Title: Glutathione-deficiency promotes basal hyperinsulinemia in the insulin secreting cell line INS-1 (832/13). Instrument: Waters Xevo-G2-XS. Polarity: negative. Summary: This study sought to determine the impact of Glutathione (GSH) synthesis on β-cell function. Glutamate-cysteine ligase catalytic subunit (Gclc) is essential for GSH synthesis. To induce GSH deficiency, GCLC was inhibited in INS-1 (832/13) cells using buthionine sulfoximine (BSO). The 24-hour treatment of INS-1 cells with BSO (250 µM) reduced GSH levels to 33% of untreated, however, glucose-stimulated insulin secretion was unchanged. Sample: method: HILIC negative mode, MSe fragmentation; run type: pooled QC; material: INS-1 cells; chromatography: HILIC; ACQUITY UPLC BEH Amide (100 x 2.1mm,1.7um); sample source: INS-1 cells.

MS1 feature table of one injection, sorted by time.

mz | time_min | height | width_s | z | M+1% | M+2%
318.092 | 7.57 | 1.7e4 | 7 | - | - | -
457.051 | 7.57 | 6.9e3 | 6 | - | - | -
435.053 | 7.57 | 5.4e3 | 7 | - | - | -
588.099 | 7.57 | 2.3e3 | 6 | - | - | -
135.970 | 7.57 | 2.3e3 | 39 | - | - | -
330.092 | 7.57 | 2.2e3 | 9 | - | - | -
338.065 | 7.59 | 1.6e4 | 4 | - | - | -
949.415 | 7.59 | 3.2e3 | 4 | - | - | -
600.224 | 7.59 | 3.1e3 | 4 | - | - | -
542.117 | 7.59 | 2.4e3 | 10 | - | - | -
580.246 | 7.59 | 2.3e3 | 4 | - | - | -
191.270 | 7.60 | 5.0e4 | 5 | - | - | -
229.048 | 7.60 | 1.6e4 | 5 | - | - | -
129.018 | 7.60 | 1.6e4 | 13 | - | - | -
337.038 | 7.60 | 1.0e4 | 6 | - | - | -
594.088 | 7.60 | 7.1e3 | 5 | - | - | -
87.007 | 7.60 | 7.0e3 | 12 | - | - | -
147.029 | 7.60 | 6.0e3 | 14 | - | - | -
507.127 | 7.60 | 5.5e3 | 6 | - | - | -
85.028 | 7.60 | 3.8e3 | 12 | - | - | -
294.993 | 7.62 | 3.4e4 | 11 | 1 | 16 | -
581.133 | 7.62 | 1.0e4 | 5 | 1 | 27 | -
665.293 | 7.62 | 7.6e3 | 5 | 2 | 68 | -
508.113 | 7.62 | 3.2e3 | 6 | - | - | -
210.996 | 7.62 | 2.7e3 | 10 | - | - | -
403.358 | 7.64 | 3.5e4 | 3 | - | - | -
441.032 | 7.64 | 3.2e4 | 5 | - | - | -
152.985 | 7.64 | 2.5e4 | 4 | - | - | -
384.983 | 7.64 | 2.1e4 | 4 | - | - | -
511.071 | 7.64 | 1.7e4 | 5 | 1 | 21 | -
480.971 | 7.64 | 1.6e4 | 4 | - | - | -
586.100 | 7.64 | 1.4e4 | 7 | - | - | -
423.020 | 7.64 | 8.1e3 | 5 | - | - | -
308.977 | 7.64 | 7.3e3 | 8 | - | - | -
292.993 | 7.64 | 4.6e3 | 8 | - | - | -
412.025 | 7.64 | 3.6e3 | 5 | - | - | -
444.950 | 7.64 | 3.5e3 | 4 | - | - | -
218.945 | 7.66 | 2.4e4 | 6 | - | - | -
518.984 | 7.66 | 1.8e4 | 6 | 1 | 14 | -
667.825 | 7.66 | 8.4e3 | 4 | - | - | -
